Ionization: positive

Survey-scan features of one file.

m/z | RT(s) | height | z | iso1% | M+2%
146.163 | 42 | 3.9e2 | 1 | 13 | -
128.019 | 43 | 2.1e2 | - | - | -
109.999 | 43 | 8.0e2 | - | - | -
223.984 | 43 | 6.7e2 | - | - | -
198.935 | 43 | 6.5e2 | 1 | 23 | -
200.967 | 43 | 4.7e2 | - | - | -
182.959 | 43 | 4.2e2 | - | - | -
640.854 | 43 | 3.8e2 | - | - | -
111.010 | 43 | 3.4e2 | - | - | -
426.884 | 43 | 3.4e2 | - | - | -
112.006 | 43 | 3.3e2 | - | - | -
125.985 | 43 | 3.3e2 | - | - | -
638.855 | 43 | 3.2e2 | - | - | -
656.833 | 43 | 3.2e2 | 1 | 54 | -
225.984 | 43 | 3.1e2 | 1 | 16 | -
654.834 | 43 | 2.9e2 | - | - | -
224.987 | 43 | 2.9e2 | - | - | -
639.858 | 43 | 2.8e2 | - | - | -
312.912 | 43 | 2.8e2 | 1 | 32 | -
641.859 | 43 | 2.8e2 | - | - | -
382.915 | 43 | 2.5e2 | - | - | -
540.860 | 43 | 2.4e2 | 1 | 54 | 79
655.835 | 43 | 2.3e2 | - | - | -
384.913 | 43 | 2.2e2 | - | - | -
670.811 | 43 | 2.2e2 | 1 | 64 | -
114.988 | 43 | 2.0e2 | - | - | -
328.888 | 43 | 1.9e2 | 1 | 19 | -
268.942 | 43 | 1.8e2 | - | - | -
558.837 | 43 | 1.8e2 | - | - | -
400.895 | 43 | 1.8e2 | - | - | -
428.881 | 43 | 1.8e2 | - | - | -
427.887 | 43 | 1.7e2 | - | - | -
184.959 | 43 | 1.6e2 | - | - | -
410.911 | 43 | 1.6e2 | - | - | -
557.837 | 43 | 1.5e2 | - | - | -
643.848 | 43 | 1.5e2 | - | - | -
442.863 | 44 | 3.3e2 | 1 | 38 | 44
214.914 | 44 | 2.6e2 | - | - | -
556.835 | 44 | 2.6e2 | - | - | -
202.968 | 44 | 1.9e2 | - | - | -
151.035 | 44 | 1.9e2 | - | - | -
201.973 | 44 | 1.8e2 | - | - | -
239.962 | 44 | 1.7e2 | - | - | -
572.816 | 44 | 1.5e2 | 1 | 34 | 40
114.100 | 45 | 4.0e2 | - | - | -
131.126 | 45 | 4.1e2 | - | - | -
320.856 | 46 | 9.3e2 | - | - | -
322.857 | 46 | 3.9e2 | - | - | -
488.771 | 46 | 3.3e2 | - | - | -
380.753 | 47 | 6.7e2 | - | - | -
716.582 | 47 | 6.5e2 | - | - | -
718.579 | 47 | 5.2e2 | - | - | -
800.537 | 47 | 4.4e2 | - | - | -
464.711 | 47 | 4.2e2 | - | - | -
802.537 | 47 | 3.6e2 | - | - | -
886.495 | 47 | 3.2e2 | - | - | -
550.666 | 47 | 2.4e2 | - | - | -
1052.410 | 47 | 2.1e2 | - | - | -
546.710 | 47 | 1.7e2 | - | - | -
290.839 | 48 | 3.3e3 | 1 | 5 | 35
206.878 | 48 | 1.8e3 | - | - | -
542.708 | 48 | 1.3e3 | - | - | -
122.921 | 48 | 1.1e3 | - | - | -
458.752 | 48 | 1.1e3 | - | - | -
544.708 | 48 | 7.0e2 | - | - | -
208.882 | 48 | 6.5e2 | - | - | -
460.752 | 48 | 5.0e2 | - | - | -
626.667 | 48 | 2.9e2 | - | - | -
124.923 | 48 | 2.3e2 | - | - | -
374.797 | 48 | 2.1e2 | - | - | -
294.840 | 48 | 1.7e2 | - | - | -
534.681 | 48 | 6.4e2 | - | - | -
208.969 | 49 | 1.1e3 | - | - | -
112.894 | 49 | 7.3e2 | - | - | -
181.959 | 49 | 6.2e2 | - | - | -
114.892 | 49 | 3.9e2 | - | - | -
251.026 | 49 | 8.6e2 | - | - | -
139.912 | 50 | 7.8e2 | - | - | -
323.931 | 50 | 6.3e2 | - | - | -
213.072 | 50 | 4.4e2 | - | - | -
309.919 | 50 | 2.5e2 | - | - | -
222.025 | 50 | 2.1e2 | - | - | -
325.930 | 50 | 1.9e2 | - | - | -
240.861 | 50 | 8.6e2 | - | - | -
184.071 | 50 | 2.1e2 | - | - | -
626.767 | 50 | 1.6e2 | - | - | -
147.074 | 51 | 5.6e2 | - | - | -
104.098 | 51 | 7.0e2 | - | - | -
148.058 | 52 | 4.8e2 | 1 | 10 | -
214.056 | 52 | 2.5e2 | - | - | -
159.076 | 52 | 1.6e2 | - | - | -
455.099 | 53 | 4.4e2 | - | - | -
263.010 | 54 | 6.1e2 | - | - | -
543.109 | 55 | 2.6e2 | - | - | -
280.078 | 55 | 1.7e3 | 1 | 14 | -
116.062 | 55 | 1.4e3 | - | - | -
118.029 | 55 | 1.3e3 | 1 | 9 | -
590.144 | 55 | 8.4e2 | - | - | -
513.042 | 55 | 7.3e2 | - | - | -
244.086 | 55 | 6.8e2 | - | - | -
458.170 | 55 | 5.2e2 | - | - | -
397.985 | 55 | 4.5e2 | - | - | -
972.145 | 55 | 4.0e2 | - | - | -
639.094 | 55 | 3.8e2 | 1 | 31 | -
395.138 | 55 | 3.7e2 | - | - | -
1023.099 | 55 | 3.5e2 | 1 | 41 | 27
116.382 | 55 | 3.0e2 | - | - | -
641.063 | 55 | 2.6e2 | - | - | -
117.072 | 55 | 2.5e2 | - | - | -
360.032 | 55 | 2.5e2 | - | - | -
482.088 | 55 | 2.1e2 | - | - | -
246.059 | 55 | 1.8e2 | - | - | -
344.074 | 55 | 1.8e2 | - | - | -
592.141 | 55 | 1.8e2 | - | - | -
318.027 | 56 | 1.5e3 | - | - | -
381.065 | 56 | 1.1e3 | 1 | 25 | 27
677.046 | 56 | 7.3e2 | 1 | 23 | 25
320.032 | 56 | 3.0e2 | - | - | -
757.005 | 56 | 2.8e2 | - | - | -
319.037 | 56 | 2.6e2 | - | - | -
664.090 | 56 | 2.1e2 | 1 | 31 | -
794.950 | 56 | 2.1e2 | 1 | 30 | -
308.076 | 57 | 1.8e3 | - | - | -
309.087 | 57 | 3.8e2 | - | - | -
310.083 | 57 | 2.0e2 | - | - | -
435.937 | 57 | 1.0e3 | 1 | 15 | 31
705.052 | 57 | 8.5e2 | 1 | 28 | 31
1102.027 | 57 | 2.3e2 | 1 | 43 | -
515.056 | 57 | 1.8e2 | - | - | -
179.047 | 57 | 1.7e2 | - | - | -
346.038 | 58 | 4.1e2 | 1 | 20 | -
832.908 | 58 | 2.6e2 | 1 | 26 | 45
118.084 | 58 | 2.3e2 | - | - | -
743.007 | 58 | 1.5e2 | - | - | -
277.026 | 59 | 2.2e2 | - | - | -
175.116 | 59 | 1.7e2 | - | - | -
118.083 | 79 | 3.8e2 | - | - | -
139.047 | 81 | 3.2e2 | 1 | 13 | -
179.045 | 86 | 4.0e2 | 1 | 11 | -
150.056 | 86 | 2.1e2 | - | - | -
233.057 | 86 | 1.6e2 | - | - | -
309.087 | 87 | 6.9e2 | - | - | -
974.165 | 88 | 7.1e2 | 1 | 44 | 30
310.081 | 88 | 3.8e2 | - | - | -
251.064 | 88 | 1.8e2 | 1 | 14 | -
308.068 | 88 | 2.2e3 | - | - | -
705.051 | 89 | 3.6e2 | - | - | -
482.088 | 89 | 2.6e2 | 1 | 19 | 12
664.087 | 89 | 1.6e2 | - | - | -
333.997 | 92 | 1.6e2 | - | - | -
318.031 | 95 | 5.6e2 | - | - | -
693.010 | 95 | 1.6e2 | 1 | 34 | 39
280.078 | 96 | 1.1e3 | 1 | 15 | 8
677.044 | 96 | 2.8e2 | 1 | 32 | 39
118.027 | 96 | 1.3e3 | - | - | -
639.093 | 96 | 8.1e2 | 1 | 26 | 21
360.031 | 96 | 4.2e2 | 1 | 17 | 15
719.044 | 96 | 2.3e2 | 1 | 32 | 24
1052.024 | 97 | 2.4e2 | 1 | 47 | 52
397.983 | 97 | 1.6e2 | - | - | -
332.988 | 100 | 1.9e2 | - | - | -
130.047 | 101 | 3.4e2 | 1 | 8 | -
332.122 | 110 | 9.1e2 | 1 | 21 | 4
307.068 | 113 | 7.8e2 | - | - | -
613.133 | 113 | 7.6e2 | 1 | 28 | 14
484.098 | 113 | 2.5e2 | 1 | 24 | -
307.575 | 113 | 2.3e2 | - | - | -
308.076 | 113 | 2.2e2 | - | - | -
182.076 | 113 | 5.9e2 | 1 | 15 | -
165.051 | 113 | 4.1e2 | - | - | -
136.074 | 113 | 2.2e2 | 1 | 13 | -
132.097 | 118 | 5.7e2 | - | - | -
121.061 | 120 | 3.8e2 | 1 | 15 | -
147.044 | 122 | 4.0e2 | - | - | -
132.095 | 123 | 6.6e2 | - | - | -
180.084 | 130 | 2.8e2 | 1 | 15 | -
342.131 | 130 | 1.7e2 | - | - | -
538.106 | 137 | 6.4e2 | 1 | 27 | 16
209.039 | 143 | 4.6e2 | - | - | -
180.062 | 143 | 3.2e2 | - | - | -
227.071 | 143 | 2.6e2 | - | - | -
210.067 | 145 | 9.4e2 | - | - | -
164.068 | 145 | 4.0e2 | - | - | -
192.062 | 145 | 2.6e2 | - | - | -
211.078 | 145 | 1.8e2 | - | - | -
247.123 | 147 | 2.8e2 | - | - | -
461.947 | 151 | 2.0e2 | 1 | 27 | 34
166.034 | 151 | 1.9e2 | - | - | -
380.989 | 151 | 1.8e2 | - | - | -
310.069 | 152 | 4.3e2 | 1 | 26 | -
328.079 | 152 | 2.8e2 | - | - | -
118.031 | 152 | 1.7e2 | 1 | 9 | -
454.155 | 152 | 4.5e2 | - | - | -
240.045 | 152 | 2.7e2 | - | - | -
738.171 | 153 | 2.0e2 | - | - | -
485.194 | 153 | 5.1e2 | 1 | 26 | -
121.084 | 153 | 2.1e2 | 1 | 5 | -
158.079 | 157 | 2.2e2 | 1 | 12 | -
384.101 | 158 | 4.2e2 | 1 | 20 | -
369.985 | 158 | 2.2e2 | - | - | -
